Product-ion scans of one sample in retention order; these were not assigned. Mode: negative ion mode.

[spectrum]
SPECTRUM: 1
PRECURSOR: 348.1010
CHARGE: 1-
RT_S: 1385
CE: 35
m/z (Th),I
207.066,100
304.157,79

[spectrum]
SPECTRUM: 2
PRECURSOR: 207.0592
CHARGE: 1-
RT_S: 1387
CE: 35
m/z (Th),I
74.023,42
84.034,3
134.170,3
163.086,14
173.046,100
189.130,14

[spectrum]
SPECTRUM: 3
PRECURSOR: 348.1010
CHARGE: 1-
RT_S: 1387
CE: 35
m/z (Th),I
207.077,100
304.065,79

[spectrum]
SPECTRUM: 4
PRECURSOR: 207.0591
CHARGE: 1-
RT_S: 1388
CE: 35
m/z (Th),I
72.005,3
74.051,35
134.105,3
163.027,9
173.138,100
189.152,8

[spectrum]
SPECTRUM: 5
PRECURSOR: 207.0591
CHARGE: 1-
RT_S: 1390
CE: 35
m/z (Th),I
74.006,45
134.055,3
162.940,14
173.129,100
189.117,12

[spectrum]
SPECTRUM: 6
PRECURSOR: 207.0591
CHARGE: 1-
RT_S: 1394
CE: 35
m/z (Th),I
74.075,41
84.014,2
134.110,3
163.116,8
173.110,100
189.092,14

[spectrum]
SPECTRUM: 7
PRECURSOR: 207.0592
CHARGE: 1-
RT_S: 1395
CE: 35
m/z (Th),I
74.059,35
163.054,8
173.056,100
189.007,11

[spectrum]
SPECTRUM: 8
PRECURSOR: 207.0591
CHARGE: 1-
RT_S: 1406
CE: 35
m/z (Th),I
74.057,44
134.093,3
163.052,7
173.170,100
189.103,11

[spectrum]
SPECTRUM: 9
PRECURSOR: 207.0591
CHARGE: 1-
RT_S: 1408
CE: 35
m/z (Th),I
74.061,41
163.033,9
173.136,100
189.134,9

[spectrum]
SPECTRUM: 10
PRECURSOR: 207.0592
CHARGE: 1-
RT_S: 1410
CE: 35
m/z (Th),I
72.075,2
73.987,37
163.095,10
173.053,100
189.129,12

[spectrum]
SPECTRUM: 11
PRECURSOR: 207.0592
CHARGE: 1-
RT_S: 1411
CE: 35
m/z (Th),I
72.004,3
74.076,35
134.045,3
163.018,12
173.047,100
180.211,3
189.095,9

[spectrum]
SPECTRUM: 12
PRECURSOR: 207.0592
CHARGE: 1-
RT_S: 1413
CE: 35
m/z (Th),I
74.049,50
134.062,3
163.027,11
173.120,100
189.086,9

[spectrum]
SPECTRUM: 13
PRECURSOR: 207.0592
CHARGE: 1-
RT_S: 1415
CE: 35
m/z (Th),I
71.944,3
74.074,39
163.016,7
173.029,100
189.015,7

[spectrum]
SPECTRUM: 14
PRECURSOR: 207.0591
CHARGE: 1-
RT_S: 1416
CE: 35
m/z (Th),I
73.949,41
134.154,2
163.095,11
173.059,100
189.177,9

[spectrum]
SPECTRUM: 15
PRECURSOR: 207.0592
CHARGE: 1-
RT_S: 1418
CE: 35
m/z (Th),I
74.019,38
83.991,3
134.102,5
162.958,8
173.138,100
189.207,13

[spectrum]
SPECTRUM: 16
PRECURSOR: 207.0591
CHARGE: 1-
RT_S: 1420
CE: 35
m/z (Th),I
74.031,42
134.089,3
163.012,9
173.045,100
189.116,10

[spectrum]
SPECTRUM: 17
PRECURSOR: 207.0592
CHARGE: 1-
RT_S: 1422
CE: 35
m/z (Th),I
74.038,41
133.991,3
163.045,12
173.170,100
189.079,14

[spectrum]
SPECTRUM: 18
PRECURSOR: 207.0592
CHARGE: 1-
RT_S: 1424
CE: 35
m/z (Th),I
72.037,3
74.082,44
163.056,12
173.166,100
189.060,9

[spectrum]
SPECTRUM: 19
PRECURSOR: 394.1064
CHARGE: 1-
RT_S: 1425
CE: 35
m/z (Th),I
172.154,55
221.068,24
320.891,5
331.146,5
331.943,4
348.097,100
348.832,5
352.345,11
375.962,23
384.417,16

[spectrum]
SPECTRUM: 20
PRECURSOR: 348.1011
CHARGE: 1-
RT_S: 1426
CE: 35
m/z (Th),I
207.099,100
304.087,83

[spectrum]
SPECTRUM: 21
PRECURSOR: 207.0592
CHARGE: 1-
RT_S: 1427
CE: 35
m/z (Th),I
74.023,45
134.157,3
163.034,7
173.117,100
189.102,10

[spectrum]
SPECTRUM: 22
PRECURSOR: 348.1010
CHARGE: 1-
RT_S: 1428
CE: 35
m/z (Th),I
207.071,100
304.066,85

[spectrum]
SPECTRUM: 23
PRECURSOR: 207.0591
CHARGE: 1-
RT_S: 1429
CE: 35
m/z (Th),I
74.041,38
162.978,9
173.109,100
189.107,10

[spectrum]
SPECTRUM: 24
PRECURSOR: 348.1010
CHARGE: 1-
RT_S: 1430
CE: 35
m/z (Th),I
207.058,100
304.043,86

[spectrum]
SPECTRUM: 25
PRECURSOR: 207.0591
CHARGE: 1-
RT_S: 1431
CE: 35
m/z (Th),I
74.049,49
163.066,11
173.056,100
189.121,9

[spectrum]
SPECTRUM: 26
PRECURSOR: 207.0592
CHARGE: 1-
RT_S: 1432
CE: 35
m/z (Th),I
74.070,36
134.127,4
163.088,12
173.128,100
189.091,8

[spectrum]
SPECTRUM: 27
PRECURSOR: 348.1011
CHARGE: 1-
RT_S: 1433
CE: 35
m/z (Th),I
207.185,100
304.058,81

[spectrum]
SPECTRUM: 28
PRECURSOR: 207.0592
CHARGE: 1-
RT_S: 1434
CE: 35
m/z (Th),I
72.074,2
74.009,41
84.087,3
134.134,2
163.079,8
173.078,100
189.139,9

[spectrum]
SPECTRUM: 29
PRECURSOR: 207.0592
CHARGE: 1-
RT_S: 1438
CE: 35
m/z (Th),I
74.005,42
134.100,5
162.936,10
173.047,100
180.053,2
189.005,9

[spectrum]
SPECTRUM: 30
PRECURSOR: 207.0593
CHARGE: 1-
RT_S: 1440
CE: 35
m/z (Th),I
74.099,40
162.997,11
173.118,100
189.119,11

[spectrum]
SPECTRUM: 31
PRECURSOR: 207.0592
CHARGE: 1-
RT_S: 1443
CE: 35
m/z (Th),I
72.069,3
73.966,33
84.067,2
163.073,6
173.105,100
189.058,9

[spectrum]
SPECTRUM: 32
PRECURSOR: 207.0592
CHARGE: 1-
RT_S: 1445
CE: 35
m/z (Th),I
74.078,38
163.075,8
173.090,100
189.072,8

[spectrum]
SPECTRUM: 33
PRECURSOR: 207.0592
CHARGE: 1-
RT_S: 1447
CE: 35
m/z (Th),I
71.964,3
74.062,43
134.137,4
163.029,9
164.179,3
173.131,100
189.072,13

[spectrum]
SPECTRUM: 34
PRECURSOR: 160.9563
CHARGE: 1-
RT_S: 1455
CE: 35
m/z (Th),I
125.013,100

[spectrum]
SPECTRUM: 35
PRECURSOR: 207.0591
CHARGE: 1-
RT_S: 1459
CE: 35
m/z (Th),I
72.094,3
74.049,48
83.933,3
134.171,3
161.146,2
163.073,10
173.050,100
189.062,8

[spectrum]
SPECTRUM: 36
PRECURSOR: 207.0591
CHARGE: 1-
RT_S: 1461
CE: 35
m/z (Th),I
74.062,45
134.090,3
163.048,9
173.073,100
189.098,8

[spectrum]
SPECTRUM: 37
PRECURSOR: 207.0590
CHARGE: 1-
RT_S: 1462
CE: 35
m/z (Th),I
73.993,39
134.180,5
163.054,7
173.127,100
189.099,8

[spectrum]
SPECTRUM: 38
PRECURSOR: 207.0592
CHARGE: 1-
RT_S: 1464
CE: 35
m/z (Th),I
71.976,2
74.007,39
163.112,11
173.139,100
189.081,11

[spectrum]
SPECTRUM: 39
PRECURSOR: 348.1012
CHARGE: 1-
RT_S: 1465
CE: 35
m/z (Th),I
207.065,100
304.068,85

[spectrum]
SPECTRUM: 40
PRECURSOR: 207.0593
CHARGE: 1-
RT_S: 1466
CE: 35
m/z (Th),I
74.106,33
84.050,3
134.089,3
163.052,8
173.163,100
180.059,2
189.044,9

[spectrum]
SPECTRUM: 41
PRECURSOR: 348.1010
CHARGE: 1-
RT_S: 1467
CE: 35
m/z (Th),I
207.164,100
304.065,84

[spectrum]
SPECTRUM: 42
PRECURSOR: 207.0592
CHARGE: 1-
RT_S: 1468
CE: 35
m/z (Th),I
74.063,38
162.997,8
173.047,100
189.187,11

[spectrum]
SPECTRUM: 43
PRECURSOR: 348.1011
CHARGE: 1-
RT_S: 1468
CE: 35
m/z (Th),I
207.065,100
304.013,79

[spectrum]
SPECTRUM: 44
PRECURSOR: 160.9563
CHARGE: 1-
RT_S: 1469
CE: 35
m/z (Th),I
125.000,100

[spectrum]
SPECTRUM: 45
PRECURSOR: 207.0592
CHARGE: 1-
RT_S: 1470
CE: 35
m/z (Th),I
74.054,37
84.083,4
134.031,2
163.034,8
173.108,100
189.175,14

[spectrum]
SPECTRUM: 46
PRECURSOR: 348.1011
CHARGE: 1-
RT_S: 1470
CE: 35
m/z (Th),I
207.041,100
304.101,87

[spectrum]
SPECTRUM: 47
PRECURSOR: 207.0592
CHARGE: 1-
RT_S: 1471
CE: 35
m/z (Th),I
73.975,45
162.959,13
173.107,100
189.149,10

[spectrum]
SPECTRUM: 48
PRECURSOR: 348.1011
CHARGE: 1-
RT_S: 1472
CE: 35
m/z (Th),I
207.140,100
304.094,87

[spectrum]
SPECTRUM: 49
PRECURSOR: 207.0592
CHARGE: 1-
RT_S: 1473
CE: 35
m/z (Th),I
74.091,38
162.960,6
173.142,100
179.999,3
189.152,8

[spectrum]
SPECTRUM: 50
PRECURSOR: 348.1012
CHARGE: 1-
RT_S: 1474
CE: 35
m/z (Th),I
207.063,100
304.079,81

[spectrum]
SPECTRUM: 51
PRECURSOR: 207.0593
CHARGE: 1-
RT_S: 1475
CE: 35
m/z (Th),I
73.998,28
134.071,2
163.023,7
164.179,2
173.030,100
179.187,2
189.097,8

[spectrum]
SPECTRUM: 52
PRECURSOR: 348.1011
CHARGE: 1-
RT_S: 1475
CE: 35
m/z (Th),I
207.057,100
304.053,90

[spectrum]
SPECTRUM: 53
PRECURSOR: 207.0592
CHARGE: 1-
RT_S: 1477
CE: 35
m/z (Th),I
71.953,2
134.095,3
163.053,10
164.155,3
173.163,100
189.077,8

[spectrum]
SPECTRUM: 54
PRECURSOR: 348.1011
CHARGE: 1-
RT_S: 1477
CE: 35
m/z (Th),I
207.073,100
304.044,79

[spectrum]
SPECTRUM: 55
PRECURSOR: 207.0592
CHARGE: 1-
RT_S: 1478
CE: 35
m/z (Th),I
74.070,34
84.088,3
163.021,9
173.141,100
189.149,9

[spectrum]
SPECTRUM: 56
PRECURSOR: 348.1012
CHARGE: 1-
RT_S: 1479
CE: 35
m/z (Th),I
207.169,100
304.039,81

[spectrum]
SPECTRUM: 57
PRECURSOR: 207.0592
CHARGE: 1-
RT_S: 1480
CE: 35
m/z (Th),I
74.021,36
134.085,3
163.061,8
173.140,100
189.179,12

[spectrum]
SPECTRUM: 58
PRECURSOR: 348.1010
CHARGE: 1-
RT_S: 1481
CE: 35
m/z (Th),I
207.103,100
304.065,79

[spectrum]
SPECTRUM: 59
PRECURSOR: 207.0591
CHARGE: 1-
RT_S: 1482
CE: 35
m/z (Th),I
74.000,38
134.094,4
163.062,14
173.142,100
180.137,2
189.129,9

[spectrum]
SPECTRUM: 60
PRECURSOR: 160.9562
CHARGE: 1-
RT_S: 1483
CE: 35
m/z (Th),I
125.098,100

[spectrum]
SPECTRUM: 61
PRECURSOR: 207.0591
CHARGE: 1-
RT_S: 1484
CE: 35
m/z (Th),I
74.065,37
134.152,3
163.020,9
173.106,100
189.177,8

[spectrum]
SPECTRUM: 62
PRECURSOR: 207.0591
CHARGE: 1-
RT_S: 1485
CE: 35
m/z (Th),I
74.013,45
134.114,3
163.099,8
173.170,100
189.047,9

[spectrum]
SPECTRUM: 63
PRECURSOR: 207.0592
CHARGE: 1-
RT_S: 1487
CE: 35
m/z (Th),I
74.099,39
134.102,3
163.033,7
173.108,100
180.157,3
189.020,10

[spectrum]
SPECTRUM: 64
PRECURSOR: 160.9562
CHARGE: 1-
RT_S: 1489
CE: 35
m/z (Th),I
117.016,10
125.046,100
143.094,2

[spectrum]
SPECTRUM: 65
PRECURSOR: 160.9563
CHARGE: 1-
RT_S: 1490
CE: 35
m/z (Th),I
125.006,100

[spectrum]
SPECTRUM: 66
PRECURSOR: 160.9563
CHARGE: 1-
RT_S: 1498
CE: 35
m/z (Th),I
124.933,100

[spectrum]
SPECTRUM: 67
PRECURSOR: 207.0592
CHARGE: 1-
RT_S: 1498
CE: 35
m/z (Th),I
72.083,2
73.986,42
134.115,2
163.051,11
173.041,100
189.089,10

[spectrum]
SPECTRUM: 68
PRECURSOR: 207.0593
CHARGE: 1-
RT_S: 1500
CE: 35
m/z (Th),I
74.021,37
134.163,3
163.011,11
173.058,100
189.085,14

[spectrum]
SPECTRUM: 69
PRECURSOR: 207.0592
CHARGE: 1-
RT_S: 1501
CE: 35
m/z (Th),I
74.066,39
163.011,12
173.147,100
189.137,9

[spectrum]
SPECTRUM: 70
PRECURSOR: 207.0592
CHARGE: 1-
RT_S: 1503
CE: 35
m/z (Th),I
73.997,41
163.050,12
173.095,100
189.163,11

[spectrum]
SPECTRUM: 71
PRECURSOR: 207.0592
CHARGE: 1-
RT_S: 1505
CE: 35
m/z (Th),I
74.044,35
134.113,3
163.085,7
173.091,100
189.109,9

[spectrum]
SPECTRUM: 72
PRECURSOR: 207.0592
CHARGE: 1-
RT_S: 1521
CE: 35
m/z (Th),I
74.068,46
84.060,3
162.978,7
173.187,100
189.137,12

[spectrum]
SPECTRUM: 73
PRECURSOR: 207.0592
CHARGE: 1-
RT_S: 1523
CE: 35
m/z (Th),I
74.016,36
84.074,4
134.172,3
163.083,9
173.082,100
189.046,10

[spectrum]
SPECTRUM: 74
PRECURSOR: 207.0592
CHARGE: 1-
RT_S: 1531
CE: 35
m/z (Th),I
74.062,39
84.002,2
134.065,3
163.036,11
173.169,100
189.084,12

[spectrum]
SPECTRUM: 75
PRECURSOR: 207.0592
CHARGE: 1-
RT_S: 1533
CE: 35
m/z (Th),I
73.992,37
84.111,2
134.161,5
162.926,8
173.041,100
189.025,10

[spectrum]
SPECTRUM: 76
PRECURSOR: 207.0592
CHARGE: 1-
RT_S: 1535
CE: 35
m/z (Th),I
74.053,40
163.050,9
173.091,100
189.096,10

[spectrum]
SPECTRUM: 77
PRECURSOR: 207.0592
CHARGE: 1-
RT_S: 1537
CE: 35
m/z (Th),I
73.975,41
134.067,3
163.004,8
173.154,100
189.042,10

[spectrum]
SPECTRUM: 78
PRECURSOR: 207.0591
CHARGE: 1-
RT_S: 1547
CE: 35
m/z (Th),I
74.053,35
163.094,7
164.098,2
173.136,100
189.223,6

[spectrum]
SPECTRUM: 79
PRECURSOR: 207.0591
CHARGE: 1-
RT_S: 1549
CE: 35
m/z (Th),I
71.900,2
74.099,34
134.152,2
163.026,7
173.020,100
189.160,8

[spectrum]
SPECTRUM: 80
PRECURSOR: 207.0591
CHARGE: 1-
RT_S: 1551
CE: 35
m/z (Th),I
73.960,39
134.078,3
163.117,7
173.119,100
189.040,10

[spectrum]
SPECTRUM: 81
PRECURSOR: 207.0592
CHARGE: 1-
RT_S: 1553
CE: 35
m/z (Th),I
72.078,3
74.000,44
163.045,9
173.107,100
189.104,10

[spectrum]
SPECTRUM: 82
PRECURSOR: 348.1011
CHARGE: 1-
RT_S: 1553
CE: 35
m/z (Th),I
207.068,100
304.106,79

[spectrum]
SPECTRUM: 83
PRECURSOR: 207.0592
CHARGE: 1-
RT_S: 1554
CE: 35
m/z (Th),I
71.988,2
74.109,41
162.976,13
164.150,2
173.071,100
189.179,10

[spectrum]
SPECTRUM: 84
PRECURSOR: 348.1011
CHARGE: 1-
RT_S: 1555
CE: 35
m/z (Th),I
207.076,100
304.054,85

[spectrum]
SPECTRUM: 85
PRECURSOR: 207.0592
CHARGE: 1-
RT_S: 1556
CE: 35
m/z (Th),I
74.002,30
84.049,3
134.126,2
163.075,5
173.124,100
189.086,12

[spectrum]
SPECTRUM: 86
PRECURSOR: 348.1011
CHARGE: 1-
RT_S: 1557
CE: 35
m/z (Th),I
207.043,100
304.073,81

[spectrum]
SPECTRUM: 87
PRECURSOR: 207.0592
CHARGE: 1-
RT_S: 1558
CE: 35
m/z (Th),I
74.093,43
163.108,12
173.092,100
188.982,8

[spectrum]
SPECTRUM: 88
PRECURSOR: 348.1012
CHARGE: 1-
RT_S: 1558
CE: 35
m/z (Th),I
207.054,100
304.074,85

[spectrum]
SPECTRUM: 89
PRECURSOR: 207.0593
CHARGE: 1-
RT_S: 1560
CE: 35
m/z (Th),I
71.943,3
73.983,47
134.115,3
163.049,9
173.072,100
189.151,12

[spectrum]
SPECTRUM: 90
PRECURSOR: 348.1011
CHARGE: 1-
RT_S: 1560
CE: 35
m/z (Th),I
207.117,100
304.085,89

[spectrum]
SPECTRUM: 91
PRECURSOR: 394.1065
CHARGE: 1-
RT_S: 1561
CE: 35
m/z (Th),I
172.202,58
207.139,8
221.086,38
317.149,7
325.346,19
347.968,100
348.993,10
349.969,10
358.050,13
363.398,11

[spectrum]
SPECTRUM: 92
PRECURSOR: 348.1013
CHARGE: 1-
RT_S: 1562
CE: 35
m/z (Th),I
207.088,100
304.044,83

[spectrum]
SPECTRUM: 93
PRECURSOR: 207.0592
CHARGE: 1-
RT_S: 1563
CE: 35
m/z (Th),I
74.019,40
83.936,3
163.141,6
163.997,2
173.058,100
189.089,12

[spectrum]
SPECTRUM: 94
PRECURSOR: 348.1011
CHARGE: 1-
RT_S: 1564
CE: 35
m/z (Th),I
207.019,100
304.067,82

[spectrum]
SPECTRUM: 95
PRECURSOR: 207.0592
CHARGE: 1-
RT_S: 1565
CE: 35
m/z (Th),I
74.087,40
163.023,11
173.072,100
189.128,11

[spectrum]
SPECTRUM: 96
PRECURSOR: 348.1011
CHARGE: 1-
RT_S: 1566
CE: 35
m/z (Th),I
207.079,100
304.063,77

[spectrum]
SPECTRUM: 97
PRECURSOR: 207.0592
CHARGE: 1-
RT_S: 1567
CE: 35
m/z (Th),I
74.071,38
163.025,7
173.087,100
189.121,10

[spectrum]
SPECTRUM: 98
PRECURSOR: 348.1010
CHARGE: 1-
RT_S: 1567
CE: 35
m/z (Th),I
207.087,100
304.059,79

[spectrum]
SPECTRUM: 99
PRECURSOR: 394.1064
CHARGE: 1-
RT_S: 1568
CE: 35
m/z (Th),I
172.139,100
221.073,16
249.150,5
281.040,8
326.089,6
348.089,89
350.347,5
356.054,5
358.045,32
374.970,7

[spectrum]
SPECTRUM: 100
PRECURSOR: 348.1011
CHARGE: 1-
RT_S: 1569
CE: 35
m/z (Th),I
207.054,100
304.077,78

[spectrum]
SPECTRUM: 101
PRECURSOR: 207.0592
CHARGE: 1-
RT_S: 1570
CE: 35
m/z (Th),I
72.042,2
74.059,36
84.023,3
163.100,7
173.154,100
189.174,9

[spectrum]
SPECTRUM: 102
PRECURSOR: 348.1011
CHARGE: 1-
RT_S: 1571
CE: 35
m/z (Th),I
207.049,100
304.067,83

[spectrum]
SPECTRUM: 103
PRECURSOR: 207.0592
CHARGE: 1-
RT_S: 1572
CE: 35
m/z (Th),I
72.021,3
74.107,46
163.138,6
173.143,100
189.097,9

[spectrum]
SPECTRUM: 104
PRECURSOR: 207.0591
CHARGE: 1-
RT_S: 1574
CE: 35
m/z (Th),I
73.986,45
84.041,3
134.021,3
163.053,9
173.090,100
189.030,9

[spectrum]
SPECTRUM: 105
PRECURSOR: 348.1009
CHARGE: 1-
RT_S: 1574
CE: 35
m/z (Th),I
207.091,100
304.071,83

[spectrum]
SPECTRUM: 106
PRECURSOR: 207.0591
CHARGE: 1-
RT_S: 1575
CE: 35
m/z (Th),I
74.102,33
84.046,3
163.120,6
173.150,100
189.083,10

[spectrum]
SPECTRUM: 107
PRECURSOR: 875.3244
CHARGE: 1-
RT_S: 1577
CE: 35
m/z (Th),I
524.269,5
525.084,12
668.066,30
668.700,4
709.871,100
710.551,11
727.363,67
728.056,32
828.831,59
856.758,6

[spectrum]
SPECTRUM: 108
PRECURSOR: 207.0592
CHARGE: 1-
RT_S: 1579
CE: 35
m/z (Th),I
74.065,42
134.094,3
162.988,8
173.156,100
189.069,9

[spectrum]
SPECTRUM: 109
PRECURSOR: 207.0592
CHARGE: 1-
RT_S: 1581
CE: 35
m/z (Th),I
74.076,29
134.116,2
163.026,7
173.043,100
189.059,8

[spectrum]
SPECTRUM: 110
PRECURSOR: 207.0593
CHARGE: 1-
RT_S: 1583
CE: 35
m/z (Th),I
72.088,3
74.086,39
163.083,6
173.157,100
188.983,11

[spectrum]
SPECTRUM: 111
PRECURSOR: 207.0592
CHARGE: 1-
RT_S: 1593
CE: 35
m/z (Th),I
74.033,43
134.092,2
163.044,6
173.166,100
189.068,10

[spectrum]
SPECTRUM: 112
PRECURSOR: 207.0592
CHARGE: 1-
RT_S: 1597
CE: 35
m/z (Th),I
74.068,36
162.977,7
164.017,2
173.141,100
189.115,11

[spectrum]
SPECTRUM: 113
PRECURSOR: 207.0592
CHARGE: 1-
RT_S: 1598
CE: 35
m/z (Th),I
74.055,43
163.003,5
173.149,100
189.087,8

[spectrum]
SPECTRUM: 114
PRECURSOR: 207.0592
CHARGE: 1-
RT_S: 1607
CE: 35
m/z (Th),I
83.873,3
133.947,2
160.947,3
163.104,10
173.060,100
179.998,2
189.128,7

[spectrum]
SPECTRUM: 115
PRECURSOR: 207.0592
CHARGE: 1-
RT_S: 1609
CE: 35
m/z (Th),I
74.047,44
83.988,2
134.099,4
163.008,7
173.084,100
189.185,8

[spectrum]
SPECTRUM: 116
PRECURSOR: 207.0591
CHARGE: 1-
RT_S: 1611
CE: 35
m/z (Th),I
74.075,24
163.004,5
173.092,100
189.161,7

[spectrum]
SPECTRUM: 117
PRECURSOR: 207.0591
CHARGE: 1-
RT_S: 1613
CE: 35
m/z (Th),I
73.986,45
134.108,3
162.981,12
173.100,100
189.090,9

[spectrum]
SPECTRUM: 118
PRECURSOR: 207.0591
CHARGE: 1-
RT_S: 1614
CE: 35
m/z (Th),I
74.004,40
84.039,2
134.116,3
163.040,8
173.031,100
189.150,9

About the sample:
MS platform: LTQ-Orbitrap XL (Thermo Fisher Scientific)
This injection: a blank or control run
Study: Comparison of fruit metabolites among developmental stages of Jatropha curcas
